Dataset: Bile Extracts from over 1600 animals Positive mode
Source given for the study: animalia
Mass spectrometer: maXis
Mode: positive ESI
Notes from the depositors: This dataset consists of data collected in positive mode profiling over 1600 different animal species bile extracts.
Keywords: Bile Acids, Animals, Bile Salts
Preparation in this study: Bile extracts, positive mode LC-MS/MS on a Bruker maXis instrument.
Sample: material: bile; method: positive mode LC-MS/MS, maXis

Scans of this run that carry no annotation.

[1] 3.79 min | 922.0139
164.936  2
207.140  2
237.084  2
273.143  2
301.141  2
439.103  2
491.161  2
649.621  2
677.937  2
677.978  2
713.993  2
789.987  3
791.002  2
922.019  100

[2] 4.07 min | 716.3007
148.007  3
169.106  3
413.263  5
484.248  9
502.269  4
520.230  5
520.285  9
536.231  7
537.234  6
538.264  9
538.287  11
539.287  6
554.093  4
554.243  35
555.226  9
556.257  6
572.263  4
716.295  100

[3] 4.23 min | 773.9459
337.251  16
462.265  100
463.270  31
464.268  10
480.275  44
481.280  14
482.279  4
498.286  29
499.291  9
516.299  11

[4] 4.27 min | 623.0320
269.939  5
287.945  5
289.943  7
290.926  5
291.938  5
331.954  14
351.959  8
393.970  23
413.976  13
415.971  14
455.984  17
457.980  7
475.993  23
477.988  39
540.006  100
541.008  13
558.018  32
623.032  89

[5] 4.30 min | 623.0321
289.942  7
290.927  5
291.940  5
331.953  13
351.961  9
353.956  5
393.971  23
413.977  14
415.971  14
455.985  22
457.982  6
475.993  23
477.989  38
478.987  6
540.006  100
541.006  13
558.016  33
623.032  89

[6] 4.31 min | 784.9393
337.252  24
395.255  6
413.263  9
462.266  88
463.272  30
464.267  9
480.276  31
481.280  8
498.291  15
499.293  6
502.257  10
503.258  6
520.265  19
521.271  7
538.171  8
538.280  100
539.283  30
540.277  11

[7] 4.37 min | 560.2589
244.025  2
337.253  4
339.270  2
360.174  1
421.919  2
506.197  2
522.245  2
524.247  4
525.258  2
536.203  2
554.242  6
555.214  2
556.249  2
557.232  3
557.262  3
557.756  2
558.237  5
560.264  100

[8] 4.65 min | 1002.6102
464.281  100
465.285  33
466.283  9
482.292  14
483.295  4

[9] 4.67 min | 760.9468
339.271  5
464.281  100
465.284  34
466.287  8
482.293  16
483.301  5
486.264  25
487.263  9
504.274  32
505.276  7
522.285  64
523.285  20
524.286  7

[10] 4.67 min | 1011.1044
464.280  100
465.285  37
466.281  10
482.290  41
483.294  12
484.292  4
500.305  18
501.303  5
504.271  10
522.285  100
523.289  30
524.287  10
999.606  11
1000.605  8

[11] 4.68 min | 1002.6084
464.281  100
465.285  33
466.283  9
482.291  13
483.296  5

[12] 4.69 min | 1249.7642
464.282  100
465.286  27
466.280  10
482.293  81
483.299  23
484.294  4
500.304  45
501.310  13
502.296  8
981.598  5
999.604  54
1000.612  39
1001.607  18
1002.605  5

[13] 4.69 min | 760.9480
339.270  5
464.280  100
465.286  26
466.284  10
482.289  12
483.293  4
486.267  24
487.263  7
504.273  26
505.277  7
522.284  65
523.292  21
524.289  8

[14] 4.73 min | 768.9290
126.027  6
202.168  4
464.283  100
465.284  22
466.281  11
467.284  4
482.293  8
486.264  14
502.222  7
504.237  8
504.277  19
505.255  5
522.185  5
522.282  39
523.282  10
538.262  7

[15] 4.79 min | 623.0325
247.931  5
287.951  5
289.943  9
331.953  15
351.960  9
353.958  6
373.968  5
393.971  23
413.978  16
415.972  16
455.986  20
475.994  22
477.988  46
478.986  5
540.006  100
541.011  11
558.017  41
623.032  92

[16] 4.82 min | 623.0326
269.934  6
287.949  7
289.941  7
331.954  15
351.961  10
353.951  6
393.970  23
413.972  14
415.971  16
455.983  23
457.983  10
475.996  27
477.989  41
478.990  6
540.008  100
541.012  11
558.015  30
623.033  95

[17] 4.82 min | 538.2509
148.005  14
184.076  36
377.269  2
395.263  4
413.212  3
413.259  3
448.123  2
484.254  3
486.272  3
502.192  4
502.240  9
503.129  2
503.235  9
518.214  2
520.139  3
520.237  16
521.248  9
538.249  100

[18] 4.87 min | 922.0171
184.113  2
299.167  2
368.865  3
369.096  2
407.234  3
418.275  3
457.335  3
540.269  2
544.272  12
545.270  4
678.967  3
681.950  3
789.988  3
922.013  100

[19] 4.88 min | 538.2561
98.988  6
104.109  10
122.067  5
148.007  12
171.065  4
184.073  100
185.078  8
377.232  5
395.241  5
400.335  4
413.258  8
484.257  8
502.235  11
518.304  5
520.234  25
521.247  6
522.273  4
538.253  79

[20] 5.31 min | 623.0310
125.994  5
287.949  6
289.944  6
329.957  5
331.954  11
351.959  10
393.970  24
413.974  16
415.969  15
455.988  19
457.982  8
475.993  26
477.987  34
540.006  100
541.006  11
558.017  36
559.019  6
623.032  89

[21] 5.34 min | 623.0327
289.943  9
290.931  6
331.949  12
333.950  5
351.960  9
393.971  21
413.974  15
415.969  14
455.990  19
457.980  7
475.995  23
477.989  40
478.983  7
540.006  100
541.013  10
558.020  34
559.023  5
623.033  86

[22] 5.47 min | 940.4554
140.074  12
152.071  26
170.084  8
188.092  17
220.036  16
294.072  7
313.274  100
314.278  22
454.289  12
514.298  18
515.296  8
532.302  92
533.305  35
562.313  23
563.325  7
580.327  13
581.320  8
598.330  7

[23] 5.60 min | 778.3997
140.074  18
152.075  8
170.081  9
188.095  10
220.039  11
294.065  9
313.274  100
314.271  22
350.148  6
421.235  16
454.290  12
514.279  15
532.211  7
532.296  44
533.303  19
534.315  8
544.304  7
562.296  8

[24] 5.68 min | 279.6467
104.110  15
109.102  7
125.002  30
133.066  6
149.011  5
172.959  9
181.027  8
182.032  6
184.072  100
185.075  10
190.966  11
198.961  5
216.980  13
228.978  7
240.096  55
241.103  5
244.024  6
246.983  6

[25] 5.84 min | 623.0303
289.944  9
329.961  6
331.955  12
351.963  11
352.943  5
361.273  7
373.969  7
393.972  21
395.963  5
413.975  15
415.971  14
455.987  22
475.993  24
477.991  40
540.005  100
541.005  10
558.016  27
623.034  79

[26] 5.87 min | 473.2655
120.968  4
195.003  8
313.272  37
353.262  4
415.219  13
433.232  100
434.232  7
449.194  6
467.203  5

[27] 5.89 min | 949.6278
104.111  12
184.074  31
478.327  6
496.337  100
497.341  28
498.345  5

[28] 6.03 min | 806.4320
104.110  11
140.073  9
152.072  16
170.082  6
184.074  9
188.089  10
220.037  13
294.070  7
341.302  100
342.305  23
485.260  11
542.326  15
543.322  6
544.336  14
560.331  56
561.336  16
590.337  9
608.346  8

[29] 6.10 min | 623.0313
184.076  10
289.947  6
290.926  6
291.934  6
331.951  13
351.954  8
363.291  6
393.971  22
413.975  14
415.970  13
455.988  23
457.981  6
475.992  18
477.990  34
540.006  100
541.008  12
558.017  37
623.035  96

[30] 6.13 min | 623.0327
289.947  9
331.949  10
349.965  5
351.957  9
363.290  8
373.971  5
393.970  23
413.974  18
415.971  16
455.985  18
457.988  5
475.992  21
477.989  36
478.990  7
540.007  100
541.008  14
558.020  28
623.033  92

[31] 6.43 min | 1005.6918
104.111  11
184.074  34
506.360  6
524.370  100
525.372  26
526.373  4
546.352  6

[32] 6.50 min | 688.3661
106.072  8
120.048  18
124.041  8
150.057  26
166.051  97
167.055  9
178.047  9
184.066  24
186.080  10
196.061  88
214.072  100
215.075  20
232.049  7
232.082  42
341.245  7
341.303  95
342.310  24
604.319  11

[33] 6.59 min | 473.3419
166.990  3
184.061  3
199.147  3
385.213  3
473.344  100

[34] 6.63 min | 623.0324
283.023  8
289.937  8
311.947  7
331.957  18
351.962  9
393.968  25
395.971  7
413.973  16
415.968  18
455.984  24
457.983  7
475.994  24
477.989  48
478.986  7
540.008  100
541.008  12
558.018  38
623.030  91

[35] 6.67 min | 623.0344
125.991  7
283.019  19
291.934  9
331.956  12
341.306  16
351.962  10
393.966  21
413.973  21
415.970  18
443.247  13
455.990  23
461.264  8
475.991  21
477.987  42
540.006  99
541.011  15
558.018  32
623.034  100

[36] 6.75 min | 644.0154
114.058  4
146.987  6
184.067  10
199.020  9
286.933  5
286.989  98
288.001  5
305.002  10
331.222  5
341.295  12
461.337  5
465.110  6
465.235  100
466.235  33
467.237  9
469.360  32
470.368  15
644.009  8

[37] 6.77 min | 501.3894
95.087  6
137.088  6
176.980  7
184.040  5
187.117  6
236.981  5
262.994  6
265.174  5
295.115  7
315.063  6
317.163  8
341.304  22
461.218  11
461.267  16
464.276  8
484.387  6
501.395  100

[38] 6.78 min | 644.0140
101.062  5
134.064  5
184.079  10
244.985  6
286.946  12
286.991  100
288.010  6
313.214  6
333.242  9
341.298  11
366.133  6
465.130  6
465.173  9
465.233  75
466.234  17
469.368  15
470.369  6
585.304  12

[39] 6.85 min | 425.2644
123.120  5
131.109  5
158.143  5
180.120  4
184.076  6
190.962  4
192.144  4
281.124  5
309.123  10
365.184  17
366.195  6
425.263  100

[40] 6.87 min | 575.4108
129.019  1
129.066  1
133.101  2
149.007  2
163.100  1
167.028  5
184.078  2
209.125  3
261.097  2
337.185  2
337.215  1
343.184  2
361.201  3
361.270  1
376.205  1
393.205  1
399.184  1
575.412  100

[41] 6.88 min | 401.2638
143.086  3
181.105  4
199.149  4
311.231  4
399.308  68
401.262  100

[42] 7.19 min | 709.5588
184.071  5
221.115  8
351.228  7
353.264  90
354.268  26
365.262  9
377.262  4
379.281  100
380.286  20

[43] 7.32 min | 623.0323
289.940  6
291.939  6
331.951  9
351.959  13
353.949  6
393.969  22
395.969  6
413.974  12
415.967  12
455.986  19
457.981  6
475.984  22
477.991  40
540.006  100
541.012  11
558.011  27
621.392  8
623.030  92

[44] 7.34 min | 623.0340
287.949  7
291.939  9
331.953  19
349.964  6
351.961  7
353.961  7
393.969  12
413.973  9
415.969  19
455.988  18
475.985  22
477.990  30
540.006  99
541.005  10
558.015  32
559.027  6
621.396  8
623.036  100

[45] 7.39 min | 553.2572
104.107  5
149.106  4
197.078  3
238.966  4
419.175  15
420.197  4
421.165  4
465.230  11
551.308  4
551.355  6
553.251  100

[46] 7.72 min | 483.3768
95.089  7
125.099  12
184.073  5
310.296  5
341.262  6
341.299  8
342.310  4
371.084  4
465.246  5
481.350  9
483.377  100

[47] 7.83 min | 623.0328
247.937  7
269.937  7
289.943  11
290.930  6
331.950  12
333.949  9
351.949  12
393.968  25
413.968  23
415.974  19
455.984  18
457.987  7
475.994  31
477.986  40
540.005  100
541.013  9
558.019  32
623.030  79

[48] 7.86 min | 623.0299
287.943  6
289.943  11
331.950  12
333.943  7
351.961  14
353.943  7
393.970  27
413.976  18
415.970  14
455.986  21
475.990  33
477.986  36
478.989  8
540.005  100
541.011  16
558.011  27
602.036  6
623.033  98

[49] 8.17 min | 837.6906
146.984  11
184.075  100
185.081  5
226.949  5
654.544  6
654.615  17
655.623  8
778.592  12
779.632  6
837.691  7

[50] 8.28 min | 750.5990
184.073  22
301.139  13
413.262  100
414.266  22

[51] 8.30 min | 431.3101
158.968  23
165.077  5
173.062  7
184.888  5
226.947  10
392.299  5
431.309  100

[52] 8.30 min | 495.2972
106.082  2
158.960  3
184.075  8
184.828  2
184.894  3
186.078  1
442.067  2
495.298  100

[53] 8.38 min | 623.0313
247.930  7
289.950  7
290.932  7
309.953  7
331.946  13
349.963  7
351.962  9
352.945  7
393.971  31
413.978  18
415.973  17
455.987  20
475.994  19
477.981  31
540.003  99
541.007  15
558.018  30
623.034  100

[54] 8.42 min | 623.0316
226.953  8
289.933  9
291.939  9
311.948  8
331.948  15
351.967  11
393.972  24
413.980  12
415.973  16
455.988  19
475.997  18
477.983  38
539.916  9
540.009  95
541.008  10
558.020  41
559.007  10
623.032  100

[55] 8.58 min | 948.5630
200.952  11
206.016  12
226.954  16
270.975  9
290.036  41
294.933  7
297.088  11
308.051  24
326.007  14
326.059  100
327.070  18
328.070  8
623.497  10
645.473  9
743.459  16
744.462  9
912.484  7
948.556  17

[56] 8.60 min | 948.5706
158.970  7
164.011  7
206.019  27
228.086  7
272.036  7
290.041  41
294.946  7
297.084  20
308.044  21
326.059  100
327.058  13
336.920  13
623.489  10
645.488  11
646.481  7
743.471  9
744.424  6
912.546  6

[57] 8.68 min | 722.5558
125.000  4
158.966  9
174.053  3
176.071  4
184.072  26
185.081  7
200.921  4
200.954  11
216.918  5
226.953  14
244.983  10
301.132  3
315.002  5
320.855  3
380.959  3
685.429  5
719.533  5
722.552  100

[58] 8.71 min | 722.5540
109.105  10
146.985  6
158.966  11
184.045  9
184.074  33
200.953  13
202.959  6
226.924  6
226.951  11
244.941  5
244.978  10
270.970  7
289.104  6
320.866  9
542.477  8
592.362  6
719.500  6
722.555  100

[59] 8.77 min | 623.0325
216.923  17
290.927  8
329.969  9
331.959  16
351.958  11
354.945  11
393.962  22
413.953  11
415.962  12
455.978  14
457.984  9
475.997  19
477.933  10
477.985  31
540.004  100
541.013  15
558.006  26
623.034  68

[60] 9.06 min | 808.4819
146.982  8
158.966  8
164.013  7
167.983  16
184.074  100
185.997  9
200.955  18
216.925  6
270.965  7
373.214  19
396.874  6
480.248  7
487.191  7
488.222  6
552.218  7
552.248  7
805.573  6
808.488  87

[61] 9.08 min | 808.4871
146.982  16
158.969  9
167.981  28
184.076  65
185.074  10
226.951  19
270.982  7
301.220  6
336.926  5
373.210  16
374.214  5
415.216  8
487.218  16
552.242  11
553.259  5
749.510  5
765.441  6
808.486  100

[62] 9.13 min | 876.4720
135.003  12
158.972  11
167.980  8
185.995  9
200.946  21
216.879  9
216.925  19
226.946  22
270.984  11
317.206  8
336.922  9
410.865  9
487.211  13
552.247  8
808.489  100
809.497  49
810.497  17
812.512  8

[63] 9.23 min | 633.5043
109.111  3
125.103  3
158.970  3
226.932  5
226.954  14
265.180  3
277.224  3
310.303  3
313.277  3
319.223  5
321.238  9
322.230  4
355.285  4
375.251  4
377.255  7
631.484  46
633.499  100

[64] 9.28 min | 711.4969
134.032  3
137.133  3
147.077  3
219.209  3
226.943  3
339.286  3
352.079  3
370.885  3
421.235  4
456.233  3
707.492  3
707.525  5
708.487  7
709.163  6
709.326  4
709.453  3
709.525  11
711.495  100

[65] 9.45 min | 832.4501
158.963  26
159.962  6
184.073  62
185.074  7
216.924  8
218.923  5
226.951  100
354.891  5
560.461  11
560.499  11
561.506  9

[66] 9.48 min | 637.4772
158.967  31
164.921  16
222.882  7
226.948  47
230.140  9
283.261  100
284.262  18
311.290  58
312.290  24
355.152  7
355.209  15
421.218  7
569.383  7
634.474  13
634.513  9
635.455  11
635.515  9
637.477  39

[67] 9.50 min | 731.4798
184.073  4
663.494  100
664.497  46
665.501  14

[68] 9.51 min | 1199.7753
216.920  8
226.953  19
352.897  6
354.898  3
363.941  3
420.887  4
422.808  2
422.875  2
430.899  2
726.527  2
726.580  2
1197.743  5
1199.777  100

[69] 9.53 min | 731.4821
663.388  16
663.493  100
664.499  48
665.419  4
665.497  15

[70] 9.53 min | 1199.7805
158.944  5
216.924  26
218.914  7
226.951  27
284.910  5
294.916  8
294.942  7
352.853  6
352.896  12
354.880  8
362.934  8
420.836  6
420.878  12
430.898  7
490.867  5
663.481  8
664.504  6
1199.778  100

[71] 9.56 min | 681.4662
135.011  9
158.959  7
159.070  9
216.922  18
218.929  8
226.948  12
241.078  7
270.979  12
443.305  7
444.322  7
562.534  7
613.477  100
614.404  7
614.451  25
614.490  52
615.481  14
665.510  8
679.507  7

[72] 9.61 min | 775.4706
109.109  4
146.984  6
158.962  7
184.071  9
226.948  8
639.500  100
640.360  4
640.412  4
640.498  46
641.514  16
651.525  4
717.453  5
773.518  5

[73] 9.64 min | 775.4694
146.984  6
158.962  5
184.069  13
200.963  4
216.900  4
216.927  6
226.954  6
593.435  6
639.384  8
639.491  100
640.497  32
641.497  5

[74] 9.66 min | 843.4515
158.966  100
176.060  6
184.063  7
200.951  7
226.951  99
227.954  7
302.934  6
336.932  9
399.252  6
498.890  6
639.494  29
640.400  6
640.507  12
641.452  5
715.515  9
841.613  8
841.694  7
841.751  6
